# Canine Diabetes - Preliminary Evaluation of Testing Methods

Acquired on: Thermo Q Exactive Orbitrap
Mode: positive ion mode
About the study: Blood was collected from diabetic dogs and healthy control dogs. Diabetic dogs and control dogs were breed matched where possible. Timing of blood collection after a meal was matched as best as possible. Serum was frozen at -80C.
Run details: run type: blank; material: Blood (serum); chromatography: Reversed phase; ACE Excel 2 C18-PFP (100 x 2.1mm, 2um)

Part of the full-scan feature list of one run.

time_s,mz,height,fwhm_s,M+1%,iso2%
460,215.125,3.4e5,6,10,-
460,102.007,2.1e5,3,-,-
461,77.999,1.5e5,23,-,-
461,82.537,4.8e5,62,-,-
461,124.076,3.2e5,2,-,-
461,83.517,1.8e5,4,-,-
462,264.142,2.5e5,2,20,-
462,146.154,1.7e5,2,-,-
462,388.253,6.1e5,2,21,-
462,88.076,2.8e5,6,-,-
462,371.227,1.3e5,2,-,-
462,139.111,1.7e5,2,-,-
462,393.208,1.5e5,2,17,-
463,292.147,3.8e5,2,18,-
463,90.507,1.4e5,2,-,-
463,73.532,1.2e5,10,-,-
464,82.022,4.9e5,6,-,-
464,90.549,9.8e4,5,-,-
464,83.517,1.9e5,2,-,-
464,243.182,1.6e5,6,36,-
464,92.522,5.1e5,124,-,-
464,111.117,3.6e5,2,9,-
465,90.506,1.4e5,2,-,-
466,88.076,2.9e5,1,-,-
466,145.086,1.1e5,4,-,-
466,83.517,1.8e5,2,-,-
467,227.982,9.9e4,177,-,-
467,253.140,1.4e5,2,-,-
467,82.022,4.9e5,3,-,-
468,90.507,1.5e5,2,-,-
468,82.022,5.3e5,5,-,-
468,91.524,1.5e5,12,-,-
468,232.115,1.8e5,2,13,-
468,88.076,3.0e5,5,-,-
469,158.096,6.9e5,3,14,-
469,83.517,2.0e5,3,-,-
469,402.233,1.1e5,2,-,-
469,155.154,2.9e5,4,-,-
470,95.044,1.9e5,23,-,-
470,73.532,1.1e5,1,-,-
470,171.992,7.1e5,236,-,-
471,73.532,1.1e5,1,-,-
471,432.280,4.4e5,2,22,-
471,141.044,2.0e5,2,-,-
471,83.517,1.8e5,1,-,-
471,437.235,1.0e5,2,-,-
472,97.991,4.9e5,233,-,-
472,114.073,1.2e5,100,-,-
472,227.127,1.1e5,2,-,-
472,267.120,2.3e5,2,13,-
472,209.078,3.5e5,2,11,-
472,169.086,3.1e5,3,9,-
472,88.076,2.6e5,1,-,-
472,83.517,2.0e5,2,-,-
472,73.532,1.1e5,1,-,-
473,79.018,4.2e5,5,-,-
473,102.006,2.2e5,6,-,-
473,204.122,1.7e5,2,-,-
473,232.154,1.1e5,2,-,-
473,82.022,4.8e5,1,-,-
473,88.076,2.6e5,1,-,-
473,168.562,2.4e5,2,11,-
473,159.556,1.7e5,2,-,-
473,102.091,1.3e5,137,-,-
473,207.108,1.4e5,2,38,-
473,197.100,1.1e5,2,-,-
473,341.156,9.3e4,2,-,-
474,90.507,1.9e5,3,-,-
474,183.101,1.3e5,10,-,-
474,79.018,4.4e5,4,-,-
474,195.087,2.1e5,592,11,-
474,82.022,5.0e5,1,-,-
474,88.076,2.6e5,2,-,-
474,223.094,1.0e5,8,-,-
475,83.517,1.8e5,1,-,-
475,77.999,1.4e5,4,-,-
476,220.115,5.4e5,2,15,-
476,88.076,2.7e5,3,-,-
476,90.507,1.6e5,2,-,-
477,102.006,2.3e5,11,-,-
478,99.014,2.5e5,34,-,-
478,73.532,1.2e5,6,-,-
478,90.507,1.7e5,3,-,-
478,267.119,2.3e5,2,16,-
479,337.088,1.0e5,2,-,-
479,476.306,2.8e5,2,27,-
479,77.998,1.4e5,2,-,-
480,79.018,3.7e5,6,-,-
480,82.019,1.1e5,3,-,-
480,136.112,1.8e5,2,-,-
481,88.076,2.9e5,5,-,-
481,90.507,1.9e5,2,-,-
481,83.517,1.8e5,1,-,-
482,155.117,3.8e5,2,9,-
482,227.127,1.2e5,2,-,-
482,82.019,1.1e5,8,-,-
482,197.078,3.4e5,2,10,-
482,95.044,1.9e5,8,-,-
483,82.022,5.5e5,13,-,-
483,239.088,1.3e5,3,-,-
